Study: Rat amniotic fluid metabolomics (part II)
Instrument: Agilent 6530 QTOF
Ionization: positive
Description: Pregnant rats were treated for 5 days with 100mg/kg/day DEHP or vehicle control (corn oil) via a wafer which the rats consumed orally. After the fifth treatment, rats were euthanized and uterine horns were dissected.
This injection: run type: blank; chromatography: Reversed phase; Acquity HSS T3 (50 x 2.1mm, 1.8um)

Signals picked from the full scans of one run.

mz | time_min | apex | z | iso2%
813.492 | 22.30 | 6.1e3 | - | -
549.809 | 22.30 | 5.9e3 | 2 | -
537.308 | 22.30 | 5.5e3 | - | -
790.988 | 22.30 | 5.5e3 | - | -
476.278 | 22.30 | 4.7e3 | - | -
630.309 | 22.30 | 4.2e3 | 1 | -
767.473 | 22.30 | 4.1e3 | 2 | -
512.353 | 22.31 | 9.2e3 | - | -
393.752 | 22.31 | 8.3e3 | 2 | -
982.667 | 22.31 | 4.9e3 | - | -
598.270 | 22.31 | 4.9e3 | - | -
356.526 | 22.31 | 4.8e3 | - | -
509.341 | 22.31 | 4.8e3 | - | -
271.636 | 22.31 | 4.5e3 | - | -
508.827 | 22.31 | 4.2e3 | - | -
302.641 | 22.31 | 3.9e3 | - | -
502.319 | 22.31 | 3.8e3 | - | -
434.772 | 22.32 | 2.4e4 | 2 | -
504.314 | 22.32 | 1.6e4 | - | -
594.376 | 22.32 | 1.4e4 | 1 | -
285.222 | 22.32 | 1.2e4 | 1 | -
521.330 | 22.32 | 1.0e4 | - | -
178.103 | 22.32 | 1.0e4 | - | -
399.308 | 22.32 | 8.1e3 | - | -
341.266 | 22.32 | 7.9e3 | - | -
530.324 | 22.32 | 7.2e3 | - | -
513.350 | 22.32 | 5.9e3 | - | -
499.821 | 22.32 | 4.8e3 | 2 | -
586.309 | 22.32 | 4.6e3 | - | -
564.326 | 22.32 | 4.4e3 | 2 | -
447.782 | 22.32 | 4.4e3 | - | -
299.256 | 22.32 | 4.3e3 | - | -
385.291 | 22.33 | 2.1e4 | 1 | -
505.337 | 22.33 | 1.6e4 | - | -
648.387 | 22.33 | 1.0e4 | - | -
141.961 | 22.33 | 8.6e3 | - | -
389.268 | 22.33 | 8.0e3 | 1 | -
309.624 | 22.33 | 6.5e3 | - | -
355.280 | 22.33 | 5.8e3 | - | -
575.383 | 22.33 | 5.8e3 | - | -
